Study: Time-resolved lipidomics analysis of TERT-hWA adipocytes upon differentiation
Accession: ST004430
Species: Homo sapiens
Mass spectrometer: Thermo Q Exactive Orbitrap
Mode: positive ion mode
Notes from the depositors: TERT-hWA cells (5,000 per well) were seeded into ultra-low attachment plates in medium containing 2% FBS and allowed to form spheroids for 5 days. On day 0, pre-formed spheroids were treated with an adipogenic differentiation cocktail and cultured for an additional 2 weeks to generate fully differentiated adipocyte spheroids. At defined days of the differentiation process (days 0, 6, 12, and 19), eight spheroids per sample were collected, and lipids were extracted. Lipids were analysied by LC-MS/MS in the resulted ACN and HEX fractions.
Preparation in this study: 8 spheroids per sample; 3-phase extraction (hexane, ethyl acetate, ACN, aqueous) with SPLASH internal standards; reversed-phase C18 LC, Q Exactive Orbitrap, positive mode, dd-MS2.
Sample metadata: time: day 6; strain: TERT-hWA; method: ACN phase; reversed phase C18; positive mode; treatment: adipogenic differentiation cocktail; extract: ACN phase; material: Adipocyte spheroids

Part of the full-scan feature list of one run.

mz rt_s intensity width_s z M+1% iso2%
310.222 44 2.4e5 16 - - -
352.897 46 1.4e7 11 - - -
342.869 46 1.1e7 11 - - -
410.856 46 1.0e7 11 - - -
420.885 46 8.8e6 8 - - -
284.910 46 8.8e6 11 - - -
362.926 46 8.4e6 8 - - -
294.939 46 7.9e6 8 1 6 -
400.827 46 7.9e6 11 - - -
274.881 46 7.5e6 11 - - -
402.824 46 7.5e6 11 - - -
344.866 46 7.5e6 11 - - -
332.840 46 7.1e6 11 - - -
261.131 46 7.1e6 8 1 13 -
412.853 46 6.7e6 11 - - -
334.837 46 6.7e6 11 - - -
478.844 46 6.1e6 8 - - -
468.815 46 5.2e6 11 - - -
276.878 46 5.1e6 11 - - -
470.812 46 5.0e6 11 - - -
488.873 46 4.9e6 8 - - -
430.914 46 4.9e6 8 - - -
354.894 46 4.3e6 11 - - -
480.841 46 3.8e6 8 - - -
536.802 46 3.7e6 8 - - -
546.831 46 3.3e6 8 - - -
538.799 46 3.3e6 8 - - -
422.882 46 2.8e6 8 - - -
286.907 46 2.6e6 11 - - -
404.821 46 2.6e6 11 - - -
548.828 46 2.2e6 8 - - -
556.860 46 2.1e6 8 - - -
498.901 46 1.9e6 8 - - -
614.819 46 1.9e6 8 - - -
349.183 46 1.7e6 8 - - -
490.869 46 1.6e6 8 - - -
393.209 46 1.2e6 8 - - -
344.228 46 1.1e6 11 - - -
566.889 46 9.4e5 13 - - -
437.236 46 8.2e5 8 - - -
388.254 46 7.8e5 13 - - -
432.280 46 7.1e5 11 - - -
476.307 46 6.6e5 11 - - -
520.333 46 5.6e5 8 - - -
525.288 46 4.7e5 8 - - -
564.359 46 4.2e5 8 - - -
283.175 46 4.0e5 11 - - -
608.385 46 3.9e5 8 - - -
319.136 46 3.7e5 8 - - -
262.201 46 3.4e5 8 - - -
378.900 46 3.0e5 11 - - -
311.256 46 1.8e5 22 - - -
702.864 46 1.6e5 11 - - -
318.152 49 3.0e6 8 - - -
251.173 49 1.3e6 8 - - -
300.202 49 1.1e6 11 - - -
289.126 49 9.8e5 8 - - -
275.146 49 9.7e5 8 - - -
301.141 49 6.7e5 19 1 21 -
256.176 49 5.5e5 11 - - -
457.277 49 2.9e5 19 - - -
310.913 49 2.9e5 11 - - -
351.099 49 2.8e5 24 - - -
275.126 49 1.6e5 16 - - -
261.075 52 5.9e6 8 1 9 -
273.167 52 3.1e6 11 1 12 -
267.157 52 2.2e6 16 1 14 -
268.177 52 1.7e6 11 - - -
257.222 52 1.3e6 8 - - -
251.185 52 1.1e6 11 - - -
331.209 52 7.4e5 13 - - -
255.157 52 5.5e5 11 - - -
257.136 52 5.3e5 13 - - -
283.152 52 5.2e5 16 - - -
335.125 52 4.4e5 22 1 21 -
346.183 52 4.1e5 8 - - -
367.132 52 4.0e5 8 - - -
285.167 52 3.5e5 8 - - -
259.152 52 3.5e5 13 - - -
317.174 52 3.3e5 8 - - -
309.167 52 3.1e5 8 - - -
251.125 52 2.9e5 16 - - -
283.131 52 2.9e5 8 - - -
265.141 52 2.6e5 11 - - -
284.207 52 2.5e5 16 - - -
383.204 52 2.2e5 24 1 24 -
253.141 52 2.2e5 16 - - -
298.223 52 2.1e5 8 - - -
295.152 52 2.0e5 19 - - -
317.115 52 1.8e5 22 - - -
289.141 52 1.7e5 8 - - -
299.110 54 1.5e6 11 - - -
269.136 54 1.3e6 11 - - -
468.191 54 1.3e6 8 1 20 -
473.147 54 5.5e5 8 - - -
252.217 54 3.9e5 8 - - -
277.128 54 3.4e5 8 - - -
273.148 54 2.8e5 11 - - -
384.296 54 2.6e5 8 - - -
315.084 54 2.5e5 8 - - -
